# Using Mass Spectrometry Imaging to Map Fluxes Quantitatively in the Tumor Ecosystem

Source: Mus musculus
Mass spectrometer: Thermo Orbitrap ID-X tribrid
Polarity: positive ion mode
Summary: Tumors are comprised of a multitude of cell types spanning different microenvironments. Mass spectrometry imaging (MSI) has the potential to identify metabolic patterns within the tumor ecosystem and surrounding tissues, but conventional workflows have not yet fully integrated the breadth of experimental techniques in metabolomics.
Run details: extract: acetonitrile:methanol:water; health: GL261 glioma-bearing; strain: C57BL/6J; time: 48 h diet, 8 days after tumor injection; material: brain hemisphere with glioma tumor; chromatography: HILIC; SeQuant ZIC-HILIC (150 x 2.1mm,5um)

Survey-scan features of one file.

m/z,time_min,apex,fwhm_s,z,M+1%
80.024,10.90,1.7e3,37,-,-
147.112,10.93,4.3e4,16,-,-
112.051,10.93,9.4e3,12,-,-
103.075,10.93,6.3e3,19,-,-
100.076,10.93,5.7e3,12,-,-
123.080,10.93,4.7e3,12,-,-
141.066,10.93,2.3e3,29,-,-
69.033,10.93,2.3e3,29,-,-
202.177,10.93,2.0e3,16,-,-
87.044,10.96,8.9e3,23,-,-
139.018,10.96,4.6e3,29,-,-
97.991,10.96,4.2e3,86,-,-
147.111,10.99,3.2e4,8,-,-
236.934,10.99,8.3e3,19,-,-
122.096,11.03,8.3e4,8,-,-
74.096,11.03,6.8e4,45,1,4
499.041,11.03,2.4e4,12,-,-
80.049,11.03,1.3e4,18,-,-
130.159,11.03,1.3e4,12,-,-
521.023,11.03,1.2e4,16,-,-
156.077,11.03,1.0e4,18,-,-
84.080,11.03,1.0e4,12,-,-
675.005,11.03,7.5e3,14,-,-
116.071,11.03,6.3e3,18,-,-
110.071,11.03,5.9e3,25,-,-
129.102,11.03,5.8e3,16,-,-
698.950,11.03,5.7e3,12,-,-
83.060,11.03,5.2e3,8,-,-
104.107,11.03,5.1e3,14,-,-
99.055,11.03,5.1e3,21,-,-
113.107,11.03,4.7e3,18,-,-
111.092,11.03,4.7e3,59,-,-
116.143,11.03,4.6e3,25,-,-
123.080,11.03,4.5e3,14,-,-
191.103,11.03,4.2e3,16,-,-
116.002,11.03,3.9e3,55,-,-
137.071,11.03,3.8e3,12,-,-
154.086,11.03,3.5e3,47,-,-
134.012,11.03,3.4e3,88,-,-
521.010,11.03,2.9e3,12,-,-
436.847,11.03,1.9e3,12,-,-
113.034,11.03,1.8e3,21,-,-
84.081,11.06,4.9e4,12,-,-
130.085,11.06,1.4e4,10,-,-
345.059,11.06,9.0e3,14,-,-
323.077,11.06,8.7e3,14,-,-
184.073,11.06,6.3e3,41,-,-
696.987,11.06,6.1e3,14,-,-
522.986,11.06,6.0e3,16,-,-
141.051,11.06,5.8e3,8,-,-
544.969,11.06,5.2e3,14,-,-
113.071,11.06,3.8e3,41,-,-
170.117,11.06,3.7e3,14,-,-
367.041,11.06,3.6e3,14,-,-
720.932,11.06,3.2e3,18,-,-
126.066,11.06,3.0e3,135,-,-
160.097,11.06,2.8e3,14,-,-
345.046,11.06,2.6e3,10,-,-
196.133,11.06,2.2e3,19,-,-
189.087,11.06,2.1e3,18,-,-
123.964,11.09,1.3e4,19,-,-
123.040,11.09,5.8e3,33,-,-
543.005,11.09,4.6e3,14,-,-
405.025,11.09,3.8e3,14,-,-
276.989,11.09,2.2e3,27,-,-
81.045,11.12,4.1e4,16,-,-
130.109,11.12,9.9e3,12,-,-
89.060,11.12,6.4e3,16,-,-
106.086,11.12,1.9e3,25,-,-
122.096,11.16,7.5e4,8,-,-
530.903,11.16,1.7e3,16,-,-
149.060,11.19,2.5e3,74,-,-
79.042,11.22,4.4e4,16,-,-
83.060,11.22,6.3e3,18,-,-
188.070,11.22,4.9e3,25,-,-
99.055,11.22,4.5e3,20,-,-
416.865,11.22,2.4e3,49,-,-
199.957,11.22,2.2e3,37,-,-
105.070,11.22,2.1e3,18,-,-
588.826,11.22,2.0e3,25,-,-
175.118,11.25,1.4e4,8,-,-
80.049,11.25,1.1e4,8,-,-
130.109,11.25,9.5e3,12,-,-
118.065,11.25,3.5e3,57,-,-
111.080,11.25,2.6e3,76,-,-
137.065,11.25,2.2e3,25,-,-
81.045,11.29,4.3e4,20,-,-
145.134,11.29,1.2e4,37,-,-
112.051,11.29,1.0e4,25,-,-
141.051,11.29,7.2e3,25,-,-
162.009,11.29,6.2e3,25,-,-
86.060,11.29,5.9e3,10,-,-
113.107,11.29,5.6e3,20,-,-
86.096,11.29,5.3e3,23,-,-
191.091,11.29,4.5e3,20,-,-
199.180,11.29,4.0e3,78,-,-
152.071,11.29,3.7e3,25,-,-
110.060,11.29,3.1e3,86,-,-
132.065,11.29,3.1e3,113,-,-
129.066,11.29,2.9e3,133,-,-
156.102,11.29,2.8e3,51,-,-
90.021,11.29,2.7e3,92,-,-
193.133,11.29,2.4e3,45,-,-
168.069,11.29,2.3e3,33,-,-
277.128,11.29,2.0e3,16,-,-
552.885,11.29,1.6e3,12,-,-
74.096,11.32,6.8e4,51,-,-
98.984,11.32,3.0e4,31,-,-
178.975,11.32,1.4e4,25,-,-
115.087,11.32,1.2e4,27,-,-
190.107,11.32,9.5e3,25,-,-
87.044,11.32,8.7e3,14,-,-
114.091,11.32,7.9e3,25,-,-
116.071,11.32,6.6e3,10,-,-
88.076,11.32,5.8e3,43,-,-
202.228,11.32,5.1e3,16,-,-
103.131,11.32,2.7e3,37,-,-
290.269,11.32,2.7e3,16,-,-
124.087,11.32,2.2e3,57,-,-
440.863,11.32,1.9e3,12,-,-
97.065,11.32,1.9e3,33,-,-
122.096,11.35,8.6e4,18,1,8
103.956,11.35,7.9e3,31,-,-
158.154,11.35,7.5e3,25,-,-
100.076,11.35,6.1e3,33,-,-
89.060,11.35,5.4e3,10,-,-
123.080,11.35,4.6e3,12,-,-
124.076,11.35,2.9e3,84,-,-
190.067,11.35,2.8e3,72,-,-
90.055,11.35,2.8e3,18,-,-
112.087,11.35,2.7e3,84,-,-
273.917,11.35,2.1e3,10,-,-
92.036,11.38,4.7e4,22,1,14
74.096,11.38,1.6e4,12,-,-
72.081,11.38,5.4e3,27,-,-
195.123,11.38,5.0e3,103,-,-
163.133,11.38,4.8e3,43,-,-
97.076,11.38,3.9e3,113,-,-
376.902,11.38,1.8e3,25,-,-
99.066,11.38,1.7e3,25,-,-
88.233,11.38,1.5e3,12,-,-
122.095,11.42,1.8e4,16,-,-
100.112,11.42,3.5e3,21,-,-
118.086,11.42,3.3e3,25,-,-
130.097,11.42,3.2e3,10,-,-
109.076,11.42,3.2e3,64,-,-
70.065,11.42,2.6e3,27,-,-
258.145,11.42,1.8e3,23,-,-
118.123,11.42,1.6e3,21,-,-
89.060,11.45,6.6e3,12,-,-
103.075,11.45,6.5e3,37,-,-
158.092,11.45,6.1e3,16,-,-
178.129,11.45,4.0e3,10,-,-
179.132,11.45,2.7e3,8,-,-
375.920,11.45,2.1e3,16,-,-
252.144,11.45,1.8e3,16,-,-
115.050,11.45,1.7e3,21,-,-
146.980,11.48,6.5e4,18,-,-
145.134,11.48,1.2e4,18,-,-
116.071,11.48,8.2e3,27,-,-
131.118,11.48,7.6e3,35,-,-
158.154,11.48,6.8e3,10,-,-
114.091,11.48,6.8e3,8,-,-
123.080,11.48,5.0e3,23,-,-
202.924,11.48,4.1e3,35,-,-
84.044,11.48,3.5e3,55,-,-
148.060,11.48,3.2e3,20,-,-
180.136,11.48,2.5e3,12,-,-
151.086,11.48,2.1e3,12,-,-
176.968,11.51,3.7e4,43,-,-
175.117,11.51,3.5e4,10,-,-
121.086,11.51,1.1e4,51,-,-
112.051,11.51,1.0e4,14,-,-
72.081,11.51,7.2e3,29,-,-
86.060,11.51,5.9e3,18,-,-
113.071,11.51,5.1e3,23,-,-
189.134,11.51,4.4e3,10,-,-
130.966,11.51,3.8e3,33,-,-
176.116,11.51,3.7e3,16,-,-
238.935,11.51,3.4e3,88,-,-
101.071,11.51,2.8e3,104,-,-
152.107,11.51,2.5e3,45,-,-
169.097,11.51,1.9e3,29,-,-
332.926,11.51,1.7e3,16,-,-
177.975,11.55,1.1e4,29,-,-
139.123,11.55,8.5e3,59,-,-
123.100,11.55,5.9e3,16,-,-
110.071,11.55,4.8e3,31,-,-
147.113,11.55,4.6e3,12,-,-
96.044,11.55,4.5e3,45,-,-
612.782,11.55,2.2e3,16,-,-
113.035,11.55,2.1e3,14,-,-
69.033,11.55,2.0e3,20,-,-
416.873,11.58,3.4e4,241,-,-
80.049,11.58,1.2e4,25,-,-
190.107,11.58,8.4e3,14,-,-
354.908,11.58,5.5e3,111,-,-
97.991,11.58,3.6e3,49,-,-
86.096,11.58,3.1e3,20,-,-
132.065,11.58,2.9e3,53,-,-
107.060,11.58,2.5e3,47,-,-
551.885,11.58,2.1e3,25,-,-
96.081,11.58,1.8e3,31,-,-
130.159,11.61,1.3e4,57,-,-
141.051,11.61,6.7e3,14,-,-
100.024,11.61,3.5e3,12,-,-
376.921,11.61,2.8e3,45,-,-
552.884,11.61,1.7e3,23,-,-
188.070,11.64,5.8e3,41,-,-
79.042,11.68,4.8e4,22,-,-
173.478,11.68,1.0e4,27,-,-
498.822,11.68,3.5e3,41,-,-
199.957,11.68,2.7e3,16,-,-
365.207,11.68,1.9e3,27,-,-
92.032,11.68,1.7e3,12,-,-
276.989,11.68,1.6e3,25,-,-
146.980,11.71,7.4e4,18,-,-
115.087,11.71,1.0e4,20,-,-
104.037,11.71,9.4e3,41,-,-
270.148,11.71,8.7e3,113,-,-
139.123,11.71,8.2e3,12,-,-
158.154,11.71,7.9e3,14,-,-
131.118,11.71,7.6e3,14,-,-
93.045,11.71,7.1e3,29,-,-
103.075,11.71,6.6e3,22,-,-
83.060,11.71,6.6e3,14,-,-
88.076,11.71,5.8e3,12,-,-
95.060,11.71,5.7e3,22,-,-
100.076,11.71,5.3e3,16,-,-
99.055,11.71,5.1e3,23,-,-
160.075,11.71,4.2e3,18,-,-
101.071,11.71,3.7e3,8,-,-
214.144,11.71,2.9e3,23,-,-
152.082,11.71,2.7e3,23,-,-
252.144,11.71,2.4e3,20,-,-
214.253,11.71,2.2e3,96,-,-
241.965,11.71,2.1e3,22,-,-
106.086,11.71,1.7e3,18,-,-
162.009,11.74,8.3e3,18,-,-
132.102,11.74,6.4e3,33,-,-
151.096,11.74,4.1e3,21,-,-
222.029,11.74,3.7e3,135,-,-
471.884,11.74,2.6e3,14,-,-
189.123,11.74,2.5e3,45,-,-
336.897,11.74,2.0e3,39,-,-
111.092,11.78,3.8e3,10,-,-
257.973,11.78,3.4e3,62,-,-
169.086,11.78,2.1e3,31,-,-
193.143,11.78,1.7e3,27,-,-
138.091,11.81,2.4e4,174,-,-
100.076,11.81,6.1e3,10,-,-
170.118,11.81,5.0e3,57,-,-
130.086,11.81,4.5e3,18,-,-
118.065,11.81,3.6e3,25,-,-
134.012,11.81,2.9e3,29,-,-
115.123,11.81,2.3e3,92,-,-
588.827,11.81,2.2e3,27,-,-
297.970,11.81,1.6e3,22,-,-
80.049,11.84,1.3e4,23,-,-
214.927,11.84,6.6e3,78,-,-
103.956,11.84,6.3e3,12,-,-
131.118,11.84,5.9e3,8,-,-
88.076,11.84,5.7e3,21,-,-
99.055,11.84,4.7e3,14,-,-
202.228,11.84,4.5e3,27,-,-
202.924,11.84,4.0e3,43,-,-
152.082,11.84,3.2e3,14,-,-
130.050,11.84,3.0e3,18,-,-
136.076,11.84,2.4e3,39,-,-
92.036,11.87,4.4e4,18,-,-
74.096,11.87,2.3e4,10,1,12
105.045,11.87,1.0e4,43,-,-
236.934,11.87,8.3e3,47,-,-
206.154,11.87,5.1e3,31,-,-
111.055,11.87,4.2e3,66,-,-
123.080,11.87,4.0e3,14,-,-
95.060,11.87,3.6e3,10,-,-
182.077,11.87,2.7e3,125,-,-
203.082,11.87,2.5e3,25,-,-
150.077,11.87,2.1e3,66,-,-
456.909,11.87,2.1e3,18,-,-
74.096,11.91,6.0e4,12,1,5
112.051,11.91,1.1e4,31,-,-
158.154,11.91,7.6e3,21,-,-
83.060,11.91,7.3e3,18,-,-
494.851,11.91,6.3e3,63,-,-
115.087,11.91,6.2e3,16,-,-
157.028,11.91,5.9e3,63,-,-
123.100,11.91,5.6e3,43,-,-
123.040,11.91,5.3e3,14,-,-
236.909,11.91,3.9e3,72,-,-
164.007,11.91,3.7e3,55,-,-
130.966,11.91,3.4e3,25,-,-
132.056,11.91,2.9e3,41,-,-
434.871,11.91,2.9e3,76,-,-
202.177,11.91,2.8e3,76,-,-
128.082,11.91,2.7e3,86,-,-
375.921,11.91,2.5e3,39,-,-
516.832,11.91,2.0e3,27,-,-
375.905,11.91,2.0e3,18,-,-
118.123,11.91,1.9e3,23,-,-
575.827,11.91,1.6e3,14,-,-
177.975,11.94,1.0e4,39,-,-
160.076,11.94,1.0e4,21,-,-
131.118,11.94,7.9e3,43,-,-
374.909,11.94,5.3e3,25,-,-
203.183,11.94,3.2e3,193,-,-
236.149,11.94,2.9e3,88,-,-
471.884,11.94,2.8e3,57,-,-
440.863,11.94,2.8e3,33,-,-
394.883,11.94,2.6e3,78,-,-
395.891,11.94,2.5e3,27,-,-
454.829,11.94,2.4e3,70,-,-
396.878,11.94,2.3e3,72,-,-
432.847,11.94,2.2e3,25,-,-
269.107,11.94,2.0e3,59,-,-
146.980,11.97,6.5e4,27,-,-
173.477,11.97,1.3e4,53,-,-
139.123,11.97,9.6e3,16,-,-
114.091,11.97,7.6e3,10,-,-
89.060,11.97,6.5e3,45,-,-
772.773,11.97,6.2e3,37,-,-
412.873,11.97,4.6e3,70,-,-
84.044,11.97,4.0e3,45,-,-
184.073,11.97,3.7e3,21,-,-
171.149,11.97,3.4e3,39,-,-
97.076,11.97,2.8e3,16,-,-
172.097,11.97,2.3e3,31,-,-
212.092,12.00,5.8e4,82,-,-
236.934,12.00,7.2e3,29,-,-
164.067,12.00,5.6e3,31,-,-
148.060,12.00,2.6e3,18,-,-
116.143,12.04,5.3e3,55,-,-
114.055,12.04,3.2e3,41,-,-
107.060,12.04,3.0e3,35,-,-
75.055,12.04,1.9e3,64,-,-
261.949,12.04,1.8e3,23,-,-
115.069,12.04,1.7e3,21,-,-
88.233,12.04,1.5e3,18,-,-
178.975,12.07,1.3e4,35,-,-
190.107,12.07,9.6e3,25,-,-
748.827,12.07,8.3e3,113,-,-
103.075,12.07,7.0e3,10,-,-
93.040,12.07,6.7e3,39,-,-
100.076,12.07,6.1e3,16,-,-
86.096,12.07,5.0e3,10,-,-
156.077,12.07,4.2e3,27,-,-
144.065,12.07,3.6e3,82,-,-
130.086,12.07,3.5e3,12,-,-
118.086,12.07,3.2e3,8,-,-
105.055,12.07,3.1e3,21,-,-
629.838,12.07,2.6e3,39,-,-
232.928,12.07,2.3e3,16,-,-
258.145,12.07,1.8e3,29,-,-
81.045,12.10,3.9e4,29,-,-
572.850,12.10,7.1e3,80,-,-
145.986,12.10,6.5e3,47,-,-
99.055,12.10,5.2e3,23,-,-
173.081,12.10,3.8e3,14,-,-
110.071,12.10,3.7e3,25,-,-
102.055,12.10,3.3e3,29,-,-
277.986,12.10,2.3e3,121,-,-
70.065,12.10,2.2e3,20,-,-
277.926,12.10,1.6e3,57,-,-
157.028,12.13,5.4e3,19,-,-
203.139,12.13,3.7e3,45,-,-
254.944,12.13,2.3e3,23,-,-
203.082,12.13,1.9e3,19,-,-
590.801,12.17,2.4e3,59,-,-
186.076,12.17,1.7e3,10,-,-
171.113,12.20,3.9e4,21,-,-
178.975,12.20,1.3e4,23,-,-
103.956,12.20,6.8e3,8,-,-
88.076,12.20,6.0e3,19,-,-
103.075,12.20,6.0e3,16,-,-
116.002,12.20,4.1e3,35,-,-
134.012,12.20,3.6e3,10,-,-
193.133,12.20,3.1e3,100,-,-
130.086,12.20,2.3e3,10,-,-
551.871,12.20,1.7e3,12,-,-
202.078,12.20,1.5e3,45,-,-
193.998,12.23,4.8e4,220,-,-
80.049,12.23,9.9e3,8,-,-
116.071,12.23,5.8e3,10,-,-
240.142,12.23,5.8e3,59,-,-
86.060,12.23,4.8e3,14,-,-
100.024,12.23,4.7e3,62,-,-
97.991,12.23,4.0e3,21,-,-
86.096,12.23,3.8e3,10,-,-
74.060,12.23,3.3e3,57,-,-
105.054,12.23,3.2e3,16,-,-
551.885,12.23,2.7e3,18,1,58
133.062,12.23,1.8e3,12,-,-
100.039,12.23,1.7e3,37,-,-
612.782,12.23,1.7e3,27,-,-
174.128,12.26,2.1e3,25,-,-
124.087,12.26,2.0e3,18,-,-
134.081,12.26,1.5e3,16,-,-
170.118,12.30,4.6e3,33,-,-
112.051,12.33,1.1e4,16,-,-
